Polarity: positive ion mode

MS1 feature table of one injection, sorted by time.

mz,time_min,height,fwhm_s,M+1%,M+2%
163.098,10.64,9.8e3,8,-,-
156.041,10.64,8.7e3,9,-,-
279.092,10.64,7.8e3,7,-,-
231.907,10.64,7.6e3,9,-,-
149.081,10.64,7.2e3,5,-,-
201.975,10.64,6.6e3,3,-,-
101.950,10.64,5.8e3,8,-,-
266.939,10.64,5.4e3,3,-,-
245.914,10.64,5.3e3,6,-,-
259.895,10.64,4.9e3,5,-,-
81.522,10.64,2.9e4,9,-,-
184.002,10.64,1.8e4,10,-,-
125.083,10.64,1.4e4,6,-,-
278.891,10.64,1.2e4,4,-,-
98.513,10.64,8.4e3,22,-,-
272.936,10.64,8.2e3,6,-,-
242.913,10.64,7.3e3,3,-,-
237.866,10.64,7.1e3,3,-,-
261.888,10.64,6.1e3,3,-,-
243.922,10.64,5.5e3,3,-,-
118.065,10.65,1.3e4,11,-,-
68.994,10.65,1.2e4,20,-,-
61.008,10.65,1.2e4,8,-,-
156.986,10.65,8.7e3,6,-,-
127.968,10.65,7.6e3,4,-,-
89.508,10.66,3.9e4,20,-,-
73.532,10.66,5.6e3,11,-,-
111.983,10.67,1.9e4,16,-,-
258.887,10.67,1.3e4,30,-,-
392.814,10.67,1.3e4,8,13,-
288.920,10.67,1.0e4,8,-,-
126.956,10.67,9.5e3,35,-,-
189.961,10.67,5.0e3,7,-,-
169.978,10.68,2.9e4,28,-,-
82.015,10.68,8.2e3,15,-,-
149.956,10.68,7.8e3,8,-,-
275.888,10.68,1.7e4,7,-,-
392.819,10.68,1.3e4,3,-,-
276.895,10.68,8.3e3,4,-,-
123.040,10.69,1.7e4,16,-,-
176.971,10.69,8.9e3,14,-,-
297.876,10.69,9.2e3,12,-,-
347.817,10.69,8.6e3,18,-,-
244.946,10.69,5.8e3,11,-,-
154.005,10.69,4.8e3,14,-,-
219.899,10.70,3.3e4,10,-,-
167.013,10.70,2.3e4,18,-,-
151.035,10.70,6.9e3,51,-,-
237.907,10.70,6.4e3,4,-,-
112.957,10.70,2.8e4,13,-,-
260.925,10.71,2.3e4,9,-,-
89.941,10.71,5.6e3,13,-,-
276.895,10.71,8.0e3,2,-,-
248.900,10.71,6.6e3,15,-,-
208.944,10.72,3.2e4,15,-,-
273.955,10.72,6.1e3,2,-,-
129.955,10.72,5.8e3,2,-,-
236.939,10.73,1.0e4,23,-,-
168.024,10.73,4.9e3,11,-,-
171.993,10.73,1.7e4,20,-,-
148.977,10.73,6.8e3,17,-,-
272.933,10.75,6.0e3,2,-,-
230.893,10.77,1.7e4,2,-,-
302.928,10.77,8.0e3,16,-,-
199.188,10.77,4.8e3,32,-,-
218.974,10.81,1.3e4,10,-,-
261.898,10.82,5.4e3,7,-,-
177.951,10.82,1.3e4,32,-,-
230.889,10.84,1.9e4,19,-,-
260.925,10.84,8.6e3,6,-,-
115.979,10.86,5.8e3,43,-,-
318.898,10.88,1.0e4,24,-,-
129.953,10.89,7.1e3,33,-,-
155.989,10.89,5.2e3,7,-,-
199.976,10.90,4.9e3,17,-,-
276.895,10.91,1.0e4,16,-,-
234.946,10.91,7.6e3,19,-,-
259.892,10.91,9.5e3,12,-,-
261.895,10.91,5.3e3,2,-,-
334.871,10.92,6.9e3,22,-,-
247.891,10.93,5.0e3,14,-,-
260.922,10.93,6.9e3,6,-,-
248.900,10.95,6.0e3,7,-,-
111.970,10.96,1.4e4,21,-,-
307.905,10.96,5.7e3,22,-,-
145.956,10.97,5.3e3,35,-,-
261.898,10.97,5.2e3,15,-,-
323.878,10.98,5.4e3,32,-,-
72.938,10.99,4.5e3,46,-,-
316.055,11.00,3.2e4,1,-,-
88.951,11.00,2.3e4,1,-,-
77.038,11.00,1.2e4,1,-,-
131.085,11.00,1.2e4,1,-,-
350.835,11.00,1.1e4,2,-,-
368.845,11.00,6.5e3,2,-,-
229.142,11.00,5.3e3,2,-,-
88.024,11.00,4.9e3,2,-,-
495.796,11.00,4.6e3,2,-,-
287.889,11.01,2.5e4,23,-,-
142.082,11.01,1.2e4,23,-,-
200.995,11.01,1.2e4,34,-,-
236.942,11.02,8.1e3,2,-,-
260.925,11.03,6.3e3,2,-,-
155.980,11.05,4.7e3,3,-,-
248.900,11.09,5.2e3,3,-,-
142.973,11.09,1.3e4,3,-,-
260.925,11.10,5.5e3,6,-,-
276.895,11.13,7.3e3,3,-,-
305.899,11.13,5.5e3,29,-,-
234.946,11.13,5.3e3,7,-,-
230.889,11.14,1.6e4,3,-,-
248.900,11.14,4.9e3,4,-,-
355.041,11.15,4.7e3,17,-,-
259.895,11.16,6.1e3,7,-,-
236.073,11.18,2.6e4,4,-,-
177.951,11.30,9.9e3,19,-,-
232.930,11.31,4.6e3,4,-,-
276.899,11.34,4.6e3,2,-,-
230.893,11.34,1.2e4,2,-,-
126.957,11.35,4.5e3,11,-,-
273.951,11.38,1.2e4,6,-,-
156.044,11.43,5.2e3,3,-,-
273.955,11.43,1.2e4,6,-,-
255.942,11.45,9.1e3,9,-,-
257.975,11.46,4.9e3,4,-,-
232.930,11.48,5.3e3,7,-,-
218.974,11.48,4.8e3,8,-,-
257.979,11.49,4.7e3,6,-,-
316.055,11.50,3.5e4,2,11,6
241.980,11.50,3.3e4,3,-,-
478.832,11.50,1.8e4,3,-,-
77.038,11.50,1.7e4,1,-,-
198.939,11.50,1.4e4,1,-,-
273.952,11.50,1.4e4,12,-,-
188.918,11.50,1.0e4,3,-,-
231.910,11.50,1.0e4,3,-,-
220.874,11.50,9.0e3,2,-,-
368.842,11.50,6.1e3,3,-,-
218.977,11.51,4.6e3,8,-,-
156.041,11.54,5.8e3,14,-,-
257.975,11.61,5.0e3,4,-,-
255.945,11.64,8.9e3,3,-,-
257.979,11.65,4.9e3,2,-,-
156.044,11.66,5.3e3,3,-,-
230.893,11.68,8.4e3,3,-,-
232.927,11.68,5.5e3,14,-,-
255.942,11.71,8.5e3,5,-,-
220.023,11.73,5.3e3,11,-,-
273.951,11.74,1.2e4,5,-,-
257.975,11.76,5.4e3,3,-,-
237.074,11.76,4.6e3,25,-,-
257.979,11.81,5.8e3,8,-,-
273.951,11.90,1.4e4,3,-,-
